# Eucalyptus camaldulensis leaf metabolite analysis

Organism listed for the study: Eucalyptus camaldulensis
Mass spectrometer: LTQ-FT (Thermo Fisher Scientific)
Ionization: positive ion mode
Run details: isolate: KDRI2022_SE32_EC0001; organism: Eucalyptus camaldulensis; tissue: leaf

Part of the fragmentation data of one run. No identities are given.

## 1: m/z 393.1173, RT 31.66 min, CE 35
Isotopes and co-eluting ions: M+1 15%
No.	mass	int
1	146.985	5
2	207.106	100
3	209.109	50
4	227.088	10
5	375.069	7

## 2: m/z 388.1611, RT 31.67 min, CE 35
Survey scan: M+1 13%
No.	mass	int
1	149.197	25
2	167.112	100
3	202.132	4
4	335.149	7
5	351.693	10

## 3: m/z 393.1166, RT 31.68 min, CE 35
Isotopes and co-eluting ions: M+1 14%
No.	mass	int
1	207.166	100
2	208.991	50
3	227.080	10
4	375.237	7

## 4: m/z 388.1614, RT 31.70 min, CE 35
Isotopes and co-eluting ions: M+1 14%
No.	mass	int
1	149.182	22
2	167.127	100
3	202.139	4
4	335.134	7

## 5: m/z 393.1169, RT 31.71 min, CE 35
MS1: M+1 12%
No.	mass	int
1	147.082	4
2	207.085	100
3	209.075	50
4	227.102	11
5	375.128	6

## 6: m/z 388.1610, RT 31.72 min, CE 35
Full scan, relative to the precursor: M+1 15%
No.	mass	int
1	149.134	21
2	167.120	100
3	334.966	7

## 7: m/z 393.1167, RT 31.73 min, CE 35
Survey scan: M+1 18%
No.	mass	int
1	147.067	5
2	207.162	100
3	208.981	54
4	227.066	9
5	375.109	6

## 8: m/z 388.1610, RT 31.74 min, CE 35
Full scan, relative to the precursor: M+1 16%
No.	mass	int
1	149.091	20
2	167.121	100
3	334.979	8
4	352.033	19
5	352.699	76

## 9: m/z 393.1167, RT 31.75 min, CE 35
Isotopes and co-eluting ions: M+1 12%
No.	mass	int
1	147.001	4
2	207.089	100
3	208.991	51
4	227.039	9
5	375.161	7

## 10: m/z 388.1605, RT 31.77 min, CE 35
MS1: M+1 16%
No.	mass	int
1	149.128	20
2	167.095	100
3	335.150	7
4	351.917	13
5	352.698	78

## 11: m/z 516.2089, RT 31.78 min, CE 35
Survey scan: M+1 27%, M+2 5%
No.	mass	int
1	276.034	13
2	305.064	13
3	335.149	98
4	336.204	98
5	347.179	77
6	354.236	17
7	355.275	84
8	365.126	100
9	457.323	15
10	499.347	23

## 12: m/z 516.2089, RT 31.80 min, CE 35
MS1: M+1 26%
No.	mass	int
1	305.233	19
2	335.092	53
3	336.224	74
4	347.044	100
5	355.268	72
6	365.143	88
7	457.234	15
8	474.981	17
9	498.273	11
10	499.311	16

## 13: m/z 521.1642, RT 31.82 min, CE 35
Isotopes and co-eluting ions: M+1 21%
No.	mass	int
1	351.163	100

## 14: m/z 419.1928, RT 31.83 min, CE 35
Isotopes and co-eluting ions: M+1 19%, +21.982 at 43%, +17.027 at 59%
No.	mass	int
1	153.123	57
2	239.120	17
3	249.117	22
4	257.211	91
5	274.998	25
6	287.131	52
7	317.150	25
8	373.155	65
9	383.076	22
10	401.039	100

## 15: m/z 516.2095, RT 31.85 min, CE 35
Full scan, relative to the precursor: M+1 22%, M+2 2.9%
No.	mass	int
1	275.253	20
2	305.151	22
3	335.135	100
4	336.135	82
5	347.105	78
6	355.289	54
7	365.232	61
8	456.943	18
9	474.966	30
10	498.255	16

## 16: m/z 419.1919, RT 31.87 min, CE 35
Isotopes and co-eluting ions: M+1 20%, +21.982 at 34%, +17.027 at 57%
No.	mass	int
1	231.011	19
2	249.049	16
3	257.291	100
4	275.053	29
5	287.200	36
6	329.083	18
7	331.233	30
8	337.142	30
9	373.129	70
10	401.172	64

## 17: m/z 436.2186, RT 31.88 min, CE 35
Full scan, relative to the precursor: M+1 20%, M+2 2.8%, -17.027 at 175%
No.	mass	int
1	153.053	7
2	194.982	5
3	304.188	7
4	361.026	8
5	363.033	5
6	400.248	5
7	404.224	10
8	418.032	21
9	418.848	100
10	422.216	12

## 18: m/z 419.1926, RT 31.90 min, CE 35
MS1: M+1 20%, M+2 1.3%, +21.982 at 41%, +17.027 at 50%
No.	mass	int
1	153.145	100
2	231.026	12
3	248.976	54
4	257.147	88
5	275.126	13
6	286.998	13
7	365.160	19
8	373.028	13
9	383.067	15
10	400.989	96

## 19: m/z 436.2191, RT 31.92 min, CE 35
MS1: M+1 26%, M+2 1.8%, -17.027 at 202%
No.	mass	int
1	153.191	10
2	418.211	20
3	418.884	100

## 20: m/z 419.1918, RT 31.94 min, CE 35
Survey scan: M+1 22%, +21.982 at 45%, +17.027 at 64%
No.	mass	int
1	135.005	30
2	153.137	73
3	249.018	52
4	257.176	100
5	337.124	15
6	358.957	16
7	373.182	15
8	383.194	23
9	400.455	26
10	401.164	59

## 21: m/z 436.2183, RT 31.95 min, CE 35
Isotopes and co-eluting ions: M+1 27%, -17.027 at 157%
No.	mass	int
1	274.288	22
2	283.036	14
3	285.132	15
4	322.998	12
5	347.131	19
6	361.149	50
7	392.193	21
8	418.188	55
9	419.045	100
10	422.141	79

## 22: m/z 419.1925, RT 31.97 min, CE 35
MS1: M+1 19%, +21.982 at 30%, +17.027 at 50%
No.	mass	int
1	257.227	100
2	293.262	20
3	317.040	21
4	337.160	25
5	359.044	47
6	363.113	37
7	373.040	20
8	383.276	40
9	391.201	19
10	401.245	38

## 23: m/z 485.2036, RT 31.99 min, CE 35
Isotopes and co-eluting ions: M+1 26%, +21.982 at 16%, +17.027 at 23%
No.	mass	int
1	317.150	11
2	323.244	24
3	333.100	18
4	351.194	24
5	353.217	18
6	411.166	85
7	423.293	43
8	439.321	22
9	441.257	12
10	467.275	100

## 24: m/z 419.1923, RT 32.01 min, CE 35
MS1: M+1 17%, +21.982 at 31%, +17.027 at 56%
No.	mass	int
1	257.205	100
2	325.121	18
3	331.278	26
4	337.097	35
5	359.055	34
6	363.100	30
7	373.002	20
8	375.218	17
9	387.386	17
10	401.266	50

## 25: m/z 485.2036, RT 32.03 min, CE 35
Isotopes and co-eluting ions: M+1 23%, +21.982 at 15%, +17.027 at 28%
No.	mass	int
1	323.270	20
2	333.097	23
3	351.163	17
4	353.147	22
5	403.130	17
6	411.243	45
7	423.204	35
8	439.276	24
9	441.312	19
10	467.193	100

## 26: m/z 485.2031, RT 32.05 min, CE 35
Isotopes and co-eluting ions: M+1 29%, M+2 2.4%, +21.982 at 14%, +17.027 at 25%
No.	mass	int
1	323.170	18
2	333.070	24
3	353.208	22
4	357.215	31
5	411.261	47
6	423.151	47
7	427.288	42
8	439.209	18
9	441.213	37
10	467.184	100

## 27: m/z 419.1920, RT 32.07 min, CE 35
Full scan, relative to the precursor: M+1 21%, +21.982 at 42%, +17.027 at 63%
No.	mass	int
1	257.215	100
2	303.262	74
3	329.373	29
4	337.174	84
5	359.167	36
6	363.112	44
7	373.036	38
8	383.187	92
9	394.812	59
10	401.322	79

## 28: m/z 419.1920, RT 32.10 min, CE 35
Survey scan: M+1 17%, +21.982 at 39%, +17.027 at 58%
No.	mass	int
1	153.107	29
2	257.215	71
3	303.103	27
4	307.200	33
5	329.392	37
6	359.111	43
7	373.129	50
8	375.242	50
9	383.252	37
10	400.932	100

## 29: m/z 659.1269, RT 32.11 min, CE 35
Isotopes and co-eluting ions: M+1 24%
No.	mass	int
1	217.125	6
2	235.102	38
3	259.129	5
4	283.185	6
5	337.153	11
6	387.087	100
7	467.020	16
8	471.186	5
9	489.189	14
10	507.114	54

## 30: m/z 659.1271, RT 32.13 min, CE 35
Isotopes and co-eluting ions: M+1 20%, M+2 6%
No.	mass	int
1	217.088	5
2	235.161	42
3	259.133	6
4	283.182	5
5	337.217	12
6	387.078	100
7	467.143	15
8	471.134	5
9	489.097	14
10	507.133	55

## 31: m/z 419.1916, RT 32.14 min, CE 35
No.	mass	int
1	254.746	39
2	257.099	61
3	303.186	41
4	331.125	36
5	359.111	67
6	363.306	72
7	373.064	40
8	375.059	74
9	383.379	85
10	401.234	100

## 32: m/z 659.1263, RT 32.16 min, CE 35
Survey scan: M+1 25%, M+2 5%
No.	mass	int
1	217.101	5
2	235.095	39
3	259.102	6
4	283.147	5
5	337.215	11
6	387.093	100
7	467.061	16
8	471.133	5
9	489.090	13
10	507.110	50

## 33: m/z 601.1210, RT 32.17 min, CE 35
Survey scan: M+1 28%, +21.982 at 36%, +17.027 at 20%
No.	mass	int
1	287.074	100
2	315.067	35
3	329.114	26
4	353.172	4
5	395.091	16
6	431.204	14
7	449.155	8
8	583.043	27

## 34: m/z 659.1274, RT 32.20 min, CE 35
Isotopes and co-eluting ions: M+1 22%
No.	mass	int
1	217.039	6
2	235.143	38
3	259.100	6
4	283.184	5
5	319.141	5
6	337.218	11
7	387.093	100
8	467.048	16
9	489.180	14
10	507.077	53

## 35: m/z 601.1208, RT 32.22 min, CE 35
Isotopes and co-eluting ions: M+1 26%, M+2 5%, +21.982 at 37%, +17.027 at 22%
No.	mass	int
1	287.104	100
2	315.079	36
3	329.107	21
4	395.096	10
5	431.114	9
6	449.162	5
7	583.052	19

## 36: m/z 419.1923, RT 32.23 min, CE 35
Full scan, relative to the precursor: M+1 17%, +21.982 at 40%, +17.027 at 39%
No.	mass	int
1	231.210	10
2	337.283	100
3	345.068	14
4	359.046	42
5	375.234	16
6	376.942	13
7	387.320	10
8	391.173	26
9	401.172	57
10	409.976	12

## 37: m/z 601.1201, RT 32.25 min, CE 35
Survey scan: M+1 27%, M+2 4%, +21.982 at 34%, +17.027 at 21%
No.	mass	int
1	287.111	100
2	315.086	36
3	329.103	20
4	395.093	12
5	431.155	10
6	449.183	5
7	583.124	20

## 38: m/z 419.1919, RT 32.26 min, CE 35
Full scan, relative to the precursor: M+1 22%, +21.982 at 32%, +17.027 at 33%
No.	mass	int
1	249.165	25
2	257.102	36
3	299.206	78
4	329.195	40
5	337.209	100
6	359.120	72
7	384.122	51
8	387.143	45
9	391.076	70
10	401.128	90

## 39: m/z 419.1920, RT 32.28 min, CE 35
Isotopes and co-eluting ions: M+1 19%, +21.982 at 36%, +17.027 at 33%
No.	mass	int
1	153.147	56
2	230.868	15
3	239.070	15
4	248.962	47
5	257.215	19
6	337.345	37
7	359.058	17
8	377.218	24
9	383.174	35
10	401.131	100

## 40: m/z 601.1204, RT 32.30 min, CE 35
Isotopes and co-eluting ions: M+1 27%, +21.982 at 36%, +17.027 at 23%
No.	mass	int
1	287.108	100
2	315.070	35
3	329.086	25
4	353.125	4
5	395.078	14
6	431.168	15
7	449.096	5
8	583.147	25

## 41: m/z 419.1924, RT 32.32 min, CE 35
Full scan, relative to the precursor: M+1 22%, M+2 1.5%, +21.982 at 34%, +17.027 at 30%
No.	mass	int
1	153.063	33
2	249.147	36
3	337.316	100
4	383.158	15
5	387.159	18
6	389.189	12
7	400.406	13
8	401.075	63
9	404.253	15
10	410.211	17

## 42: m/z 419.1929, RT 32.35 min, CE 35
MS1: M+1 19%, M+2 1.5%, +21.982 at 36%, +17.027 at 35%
No.	mass	int
1	257.185	13
2	299.255	11
3	328.829	10
4	337.193	100
5	359.209	26
6	373.141	13
7	377.223	10
8	383.339	12
9	396.366	13
10	409.951	17

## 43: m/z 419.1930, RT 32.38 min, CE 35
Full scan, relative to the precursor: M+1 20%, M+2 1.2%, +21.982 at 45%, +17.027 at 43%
No.	mass	int
1	153.112	7
2	257.135	23
3	258.121	10
4	273.284	13
5	299.150	11
6	337.284	100
7	377.322	8
8	383.210	10
9	387.143	8
10	401.192	30

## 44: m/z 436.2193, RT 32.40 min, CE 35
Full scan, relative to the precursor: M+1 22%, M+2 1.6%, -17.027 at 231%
No.	mass	int
1	195.183	18
2	316.140	25
3	350.227	35
4	361.196	40
5	392.209	100
6	393.270	22
7	404.215	18
8	418.132	28
9	419.168	17
10	422.308	38

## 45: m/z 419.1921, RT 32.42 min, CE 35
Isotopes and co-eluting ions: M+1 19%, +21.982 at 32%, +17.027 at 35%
No.	mass	int
1	257.166	43
2	333.059	15
3	337.256	100
4	359.220	47
5	359.993	13
6	373.207	22
7	375.232	13
8	383.233	55
9	389.149	13
10	401.159	54

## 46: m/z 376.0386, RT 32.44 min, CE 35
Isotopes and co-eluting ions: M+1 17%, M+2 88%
No.	mass	int
1	307.973	100

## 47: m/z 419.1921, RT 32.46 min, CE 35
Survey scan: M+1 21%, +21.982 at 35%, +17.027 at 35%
No.	mass	int
1	227.020	22
2	299.113	23
3	337.289	63
4	359.052	46
5	373.149	55
6	382.285	22
7	383.156	31
8	391.254	31
9	401.251	100
10	410.103	85

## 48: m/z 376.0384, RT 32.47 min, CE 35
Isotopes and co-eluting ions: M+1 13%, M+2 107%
No.	mass	int
1	307.982	100

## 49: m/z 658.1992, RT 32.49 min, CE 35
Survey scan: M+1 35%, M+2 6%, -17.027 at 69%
No.	mass	int
1	277.035	21
2	303.073	12
3	321.092	8
4	447.030	27
5	465.082	33
6	496.555	5
7	614.264	4
8	623.167	100
9	640.272	18
10	641.012	40

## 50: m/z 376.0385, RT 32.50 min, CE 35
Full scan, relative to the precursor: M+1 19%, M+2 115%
No.	mass	int
1	307.977	100

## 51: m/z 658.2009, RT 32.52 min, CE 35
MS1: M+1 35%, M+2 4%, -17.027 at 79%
No.	mass	int
1	277.124	19
2	303.081	16
3	320.989	9
4	447.065	26
5	465.100	42
6	605.208	8
7	623.099	100
8	640.074	14
9	640.820	56

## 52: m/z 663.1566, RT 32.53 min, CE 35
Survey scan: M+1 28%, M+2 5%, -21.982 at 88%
No.	mass	int
1	487.149	29
2	505.052	41
3	601.148	100
4	617.249	16
5	645.091	8

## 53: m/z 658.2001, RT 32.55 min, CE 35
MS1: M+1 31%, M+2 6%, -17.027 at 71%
No.	mass	int
1	277.165	11
2	302.969	9
3	321.028	13
4	446.902	26
5	465.127	31
6	495.410	8
7	605.097	13
8	623.095	100
9	640.015	20
10	640.882	66

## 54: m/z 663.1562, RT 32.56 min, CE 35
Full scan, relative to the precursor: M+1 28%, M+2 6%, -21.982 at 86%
No.	mass	int
1	487.164	29
2	505.106	42
3	601.139	100
4	617.152	17
5	645.085	8

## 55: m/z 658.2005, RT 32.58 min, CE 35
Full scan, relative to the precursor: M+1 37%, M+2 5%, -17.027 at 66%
No.	mass	int
1	277.085	16
2	303.080	18
3	446.985	44
4	465.003	30
5	495.404	8
6	496.295	16
7	612.378	11
8	623.114	100
9	640.150	43
10	641.141	55

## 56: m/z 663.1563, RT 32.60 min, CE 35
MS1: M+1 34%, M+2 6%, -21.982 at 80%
No.	mass	int
1	487.136	28
2	505.085	40
3	601.162	100
4	617.157	17
5	645.176	9

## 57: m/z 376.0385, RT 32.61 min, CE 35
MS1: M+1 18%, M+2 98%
No.	mass	int
1	307.991	100

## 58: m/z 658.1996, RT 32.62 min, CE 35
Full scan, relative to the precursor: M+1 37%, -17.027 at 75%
No.	mass	int
1	193.153	15
2	464.562	20
3	465.209	12
4	487.656	11
5	496.170	21
6	614.330	18
7	623.050	61
8	627.455	17
9	640.039	100
10	641.039	20

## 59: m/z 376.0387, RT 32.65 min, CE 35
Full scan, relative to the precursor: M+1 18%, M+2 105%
No.	mass	int
1	307.973	100

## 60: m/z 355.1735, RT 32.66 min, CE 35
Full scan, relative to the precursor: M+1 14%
No.	mass	int
1	185.063	6
2	193.129	37
3	203.138	100
4	235.212	5
5	337.140	5

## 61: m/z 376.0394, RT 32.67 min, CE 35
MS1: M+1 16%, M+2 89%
No.	mass	int
1	307.975	100

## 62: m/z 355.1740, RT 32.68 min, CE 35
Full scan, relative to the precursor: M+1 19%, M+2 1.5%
No.	mass	int
1	185.085	9
2	193.143	35
3	203.122	100

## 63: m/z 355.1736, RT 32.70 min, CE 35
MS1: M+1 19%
No.	mass	int
1	185.076	6
2	193.134	33
3	203.068	100

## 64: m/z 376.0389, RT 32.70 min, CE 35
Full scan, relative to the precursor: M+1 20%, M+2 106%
No.	mass	int
1	307.977	100

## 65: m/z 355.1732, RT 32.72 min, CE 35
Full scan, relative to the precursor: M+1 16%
No.	mass	int
1	185.116	6
2	193.144	34
3	203.060	100
4	235.200	4

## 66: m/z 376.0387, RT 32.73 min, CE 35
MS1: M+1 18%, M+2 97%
No.	mass	int
1	307.954	100

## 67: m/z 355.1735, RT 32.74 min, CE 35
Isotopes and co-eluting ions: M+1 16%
No.	mass	int
1	185.112	8
2	193.168	29
3	203.123	100

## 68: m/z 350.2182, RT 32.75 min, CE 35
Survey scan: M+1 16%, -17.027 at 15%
No.	mass	int
1	212.990	11
2	215.979	8
3	283.007	10
4	290.180	6
5	307.126	100
6	320.279	9
7	332.156	20
8	333.146	9
9	336.124	11
10	341.025	11

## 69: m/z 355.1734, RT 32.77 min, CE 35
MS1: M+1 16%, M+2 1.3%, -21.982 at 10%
No.	mass	int
1	185.070	6
2	193.191	33
3	203.149	100

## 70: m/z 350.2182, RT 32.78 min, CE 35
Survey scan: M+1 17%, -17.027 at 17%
No.	mass	int
1	201.028	10
2	264.108	22
3	278.325	12
4	283.017	18
5	307.122	100
6	322.158	23
7	333.198	30
8	334.913	12
9	336.071	18
10	343.027	18

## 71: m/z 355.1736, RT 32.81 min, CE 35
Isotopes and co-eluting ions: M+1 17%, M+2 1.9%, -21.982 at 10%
No.	mass	int
1	185.118	9
2	193.208	34
3	203.124	100

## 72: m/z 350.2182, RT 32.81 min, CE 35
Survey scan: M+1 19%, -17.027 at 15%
No.	mass	int
1	207.162	31
2	240.986	18
3	274.209	38
4	282.972	31
5	289.977	29
6	307.316	100
7	328.136	21
8	332.274	64
9	336.274	18
10	340.656	65

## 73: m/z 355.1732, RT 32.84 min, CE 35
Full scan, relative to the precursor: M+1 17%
No.	mass	int
1	185.036	7
2	193.183	31
3	203.044	100

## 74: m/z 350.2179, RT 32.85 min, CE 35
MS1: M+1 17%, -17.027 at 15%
No.	mass	int
1	249.165	39
2	282.915	57
3	304.250	62
4	307.063	76
5	308.040	33
6	309.000	31
7	322.116	46
8	332.230	90
9	335.216	46
10	341.194	100

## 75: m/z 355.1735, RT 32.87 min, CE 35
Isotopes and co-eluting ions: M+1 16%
No.	mass	int
1	185.050	8
2	193.171	27
3	203.140	100

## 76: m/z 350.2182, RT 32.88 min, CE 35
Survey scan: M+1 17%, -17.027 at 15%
No.	mass	int
1	265.212	23
2	266.312	26
3	291.245	22
4	307.036	40
5	319.396	24
6	322.251	24
7	328.135	47
8	332.134	100
9	333.164	37
10	340.782	26

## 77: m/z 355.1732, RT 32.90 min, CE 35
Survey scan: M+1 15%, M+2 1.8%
No.	mass	int
1	185.104	9
2	193.198	24
3	203.133	100

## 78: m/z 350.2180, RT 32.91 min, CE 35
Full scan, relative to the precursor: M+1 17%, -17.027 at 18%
No.	mass	int
1	177.163	28
2	207.177	45
3	259.320	23
4	274.260	52
5	291.282	34
6	304.344	55
7	307.217	55
8	332.320	57
9	336.009	49
10	340.946	100

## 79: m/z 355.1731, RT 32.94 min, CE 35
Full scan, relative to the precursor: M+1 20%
No.	mass	int
1	185.127	12
2	193.205	33
3	203.129	100

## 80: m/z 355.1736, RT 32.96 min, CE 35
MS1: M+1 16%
No.	mass	int
1	185.072	9
2	193.155	27
3	203.059	100
4	265.123	4
5	337.317	4

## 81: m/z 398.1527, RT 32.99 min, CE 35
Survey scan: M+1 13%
No.	mass	int
1	277.203	4
2	278.179	14
3	302.157	7
4	332.198	27
5	344.212	7
6	362.132	29
7	380.148	100

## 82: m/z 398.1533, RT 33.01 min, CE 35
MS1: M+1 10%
No.	mass	int
1	277.295	4
2	278.191	14
3	302.259	7
4	332.167	28
5	344.120	7
6	362.135	27
7	380.174	100

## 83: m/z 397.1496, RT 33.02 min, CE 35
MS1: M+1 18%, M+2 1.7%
No.	mass	int
1	277.178	18
2	301.163	8
3	331.140	30
4	343.236	7
5	361.179	29
6	379.155	100

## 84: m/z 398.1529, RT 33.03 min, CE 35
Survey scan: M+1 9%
No.	mass	int
1	277.201	5
2	278.150	13
3	302.162	7
4	332.167	26
5	344.154	7
6	362.128	28
7	380.143	100

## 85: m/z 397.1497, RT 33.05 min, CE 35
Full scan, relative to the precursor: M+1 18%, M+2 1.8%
No.	mass	int
1	277.133	17
2	301.193	8
3	331.160	29
4	343.170	7
5	361.225	29
6	379.144	100

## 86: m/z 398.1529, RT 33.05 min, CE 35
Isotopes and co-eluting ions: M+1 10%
No.	mass	int
1	278.145	14
2	302.160	7
3	332.187	27
4	344.171	7
5	362.119	28
6	380.184	100

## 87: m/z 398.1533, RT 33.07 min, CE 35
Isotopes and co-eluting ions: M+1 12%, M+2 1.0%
No.	mass	int
1	278.159	14
2	302.229	7
3	332.164	27
4	344.186	7
5	362.136	27
6	380.181	100

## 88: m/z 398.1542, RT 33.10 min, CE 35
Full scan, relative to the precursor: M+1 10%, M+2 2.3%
No.	mass	int
1	277.116	5
2	278.111	14
3	302.163	7
4	332.177	26
5	344.229	6
6	362.167	27
7	380.128	100

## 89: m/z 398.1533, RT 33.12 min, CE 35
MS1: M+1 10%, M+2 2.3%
No.	mass	int
1	277.119	5
2	278.122	14
3	302.170	7
4	332.168	28
5	344.220	8
6	362.217	29
7	380.167	100

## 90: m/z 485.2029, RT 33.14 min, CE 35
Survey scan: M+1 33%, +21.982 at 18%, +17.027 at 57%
No.	mass	int
1	287.139	8
2	323.219	20
3	333.139	56
4	351.217	20
5	353.223	100
6	369.245	27
7	423.283	13
8	439.240	56
9	441.264	15
10	467.215	70

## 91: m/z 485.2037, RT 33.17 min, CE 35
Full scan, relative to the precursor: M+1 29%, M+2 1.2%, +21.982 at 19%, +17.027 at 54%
No.	mass	int
1	317.175	6
2	323.208	20
3	333.100	35
4	351.128	14
5	353.173	100
6	369.136	10
7	423.280	10
8	439.232	32
9	441.271	6
10	467.282	53

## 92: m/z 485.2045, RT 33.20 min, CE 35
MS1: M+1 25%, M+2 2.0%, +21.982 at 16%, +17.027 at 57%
No.	mass	int
1	287.231	4
2	323.198	26
3	333.144	26
4	351.157	12
5	353.236	100
6	354.344	5
7	423.260	7
8	439.241	24
9	441.396	4
10	467.233	57

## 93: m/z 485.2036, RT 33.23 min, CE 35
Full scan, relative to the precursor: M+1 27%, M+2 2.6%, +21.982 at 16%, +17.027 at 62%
No.	mass	int
1	287.245	5
2	323.252	45
3	333.186	17
4	351.241	12
5	353.205	100
6	354.263	4
7	369.247	6
8	423.306	10
9	439.267	27
10	467.263	67

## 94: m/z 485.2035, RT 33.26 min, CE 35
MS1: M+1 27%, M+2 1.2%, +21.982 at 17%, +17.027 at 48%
No.	mass	int
1	261.188	12
2	305.255	7
3	323.215	100
4	333.149	17
5	351.160	11
6	353.172	87
7	354.182	5
8	423.280	10
9	439.117	30
10	467.217	83

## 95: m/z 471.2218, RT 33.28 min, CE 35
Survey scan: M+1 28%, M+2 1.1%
No.	mass	int
1	143.105	29
2	185.157	6
3	287.197	68
4	305.289	10
5	319.240	22
6	351.197	90
7	385.119	100
8	386.228	10
9	413.327	15
10	453.196	61

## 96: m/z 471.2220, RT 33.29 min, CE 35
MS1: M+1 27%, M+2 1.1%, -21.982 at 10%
No.	mass	int
1	143.176	20
2	287.193	33
3	305.111	13
4	319.138	13
5	351.136	48
6	352.230	7
7	385.199	100
8	413.163	8
9	425.178	8
10	453.329	56

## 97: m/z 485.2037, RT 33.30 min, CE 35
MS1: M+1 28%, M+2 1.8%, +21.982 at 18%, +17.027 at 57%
No.	mass	int
1	261.243	9
2	305.218	6
3	323.255	100
4	333.180	18
5	351.229	8
6	353.193	73
7	423.347	19
8	439.249	26
9	441.302	7
10	467.267	62

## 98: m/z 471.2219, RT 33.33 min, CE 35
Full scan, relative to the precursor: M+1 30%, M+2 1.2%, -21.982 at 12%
No.	mass	int
1	143.039	31
2	287.247	60
3	305.132	20
4	319.112	18
5	351.133	69
6	352.271	11
7	385.207	100
8	386.245	16
9	413.364	15
10	453.183	69

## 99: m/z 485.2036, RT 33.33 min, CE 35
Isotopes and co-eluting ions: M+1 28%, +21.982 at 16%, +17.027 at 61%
No.	mass	int
1	261.143	12
2	323.194	100
3	333.162	22
4	351.215	9
5	353.208	83
6	423.283	15
7	425.141	8
8	439.207	17
9	441.251	7
10	467.246	54

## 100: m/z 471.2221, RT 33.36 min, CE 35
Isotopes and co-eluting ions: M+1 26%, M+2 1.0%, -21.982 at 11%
No.	mass	int
1	143.152	31
2	184.919	8
3	287.252	51
4	288.171	7
5	305.059	14
6	319.182	12
7	351.224	54
8	385.170	100
9	386.278	11
10	453.311	45

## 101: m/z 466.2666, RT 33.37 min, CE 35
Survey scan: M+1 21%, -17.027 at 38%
No.	mass	int
1	167.078	8
2	275.272	10
3	293.150	34
4	311.081	80
5	328.973	100
6	430.784	16
7	448.856	22

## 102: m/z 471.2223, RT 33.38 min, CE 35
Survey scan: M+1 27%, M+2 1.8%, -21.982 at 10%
No.	mass	int
1	143.153	36
2	185.151	40
3	287.139	51
4	305.209	16
5	309.061	38
6	351.204	80
7	352.208	14
8	385.163	100
9	413.115	14
10	453.238	57

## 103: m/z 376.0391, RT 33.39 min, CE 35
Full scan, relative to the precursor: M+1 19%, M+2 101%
No.	mass	int
1	307.942	100

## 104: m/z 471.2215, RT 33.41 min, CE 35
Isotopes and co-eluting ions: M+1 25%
No.	mass	int
1	143.087	32
2	185.122	55
3	287.140	45
4	305.170	12
5	309.162	57
6	319.150	25
7	351.130	96
8	385.178	100
9	413.289	21
10	453.298	58

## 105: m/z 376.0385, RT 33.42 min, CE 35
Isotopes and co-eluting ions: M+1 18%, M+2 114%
No.	mass	int
1	307.977	100

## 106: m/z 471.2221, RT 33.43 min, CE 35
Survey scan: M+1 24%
No.	mass	int
1	143.162	28
2	185.109	69
3	287.195	48
4	309.139	65
5	319.099	20
6	351.202	68
7	385.210	100
8	386.272	17
9	413.316	24
10	453.267	56

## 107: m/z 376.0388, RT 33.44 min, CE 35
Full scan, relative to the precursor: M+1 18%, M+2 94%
No.	mass	int
1	307.981	100

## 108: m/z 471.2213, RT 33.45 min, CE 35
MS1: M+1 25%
No.	mass	int
1	143.144	36
2	185.096	98
3	287.161	48
4	305.279	23
5	309.154	92
6	319.271	30
7	351.176	82
8	385.157	100
9	453.272	64
10	462.190	17

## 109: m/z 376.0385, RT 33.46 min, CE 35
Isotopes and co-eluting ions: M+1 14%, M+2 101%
No.	mass	int
1	307.988	100

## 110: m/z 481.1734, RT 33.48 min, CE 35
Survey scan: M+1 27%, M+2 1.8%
No.	mass	int
1	215.122	21
2	291.109	10
3	317.150	100
4	349.197	87
5	435.181	17
6	440.078	38
7	443.316	12
8	445.337	12
9	463.166	20
10	466.127	10

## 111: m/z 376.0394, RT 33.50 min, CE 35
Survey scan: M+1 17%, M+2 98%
No.	mass	int
1	307.941	100

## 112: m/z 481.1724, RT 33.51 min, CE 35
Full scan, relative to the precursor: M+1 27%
No.	mass	int
1	215.132	24
2	259.124	11
3	291.200	9
4	317.166	100
5	319.213	7
6	349.118	68
7	440.048	34
8	445.223	10
9	463.156	12
10	466.152	9

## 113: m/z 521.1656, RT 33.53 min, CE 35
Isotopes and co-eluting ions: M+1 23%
No.	mass	int
1	351.157	100
2	485.211	4
3	503.251	37

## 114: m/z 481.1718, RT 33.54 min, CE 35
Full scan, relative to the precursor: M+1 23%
No.	mass	int
1	215.072	15
2	230.155	7
3	245.230	5
4	259.117	10
5	291.093	11
6	317.082	100
7	349.130	42
8	440.188	29
9	463.081	7
10	466.117	6

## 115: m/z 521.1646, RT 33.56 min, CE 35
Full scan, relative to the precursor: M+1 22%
No.	mass	int
1	351.129	100
2	503.148	36

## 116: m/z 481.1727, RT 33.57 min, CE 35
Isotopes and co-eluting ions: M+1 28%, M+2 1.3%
No.	mass	int
1	215.071	11
2	230.186	8
3	259.038	11
4	291.118	10
5	317.073	100
6	349.222	34
7	422.161	5
8	440.127	28
9	463.039	10
10	466.113	5

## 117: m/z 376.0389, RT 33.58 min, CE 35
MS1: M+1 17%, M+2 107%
No.	mass	int
1	307.966	100

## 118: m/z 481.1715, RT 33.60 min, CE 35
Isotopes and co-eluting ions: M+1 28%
No.	mass	int
1	215.090	11
2	230.065	7
3	259.132	11
4	275.097	6
5	291.136	10
6	317.167	100
7	349.151	29
8	440.172	26
9	463.121	7
10	466.104	6
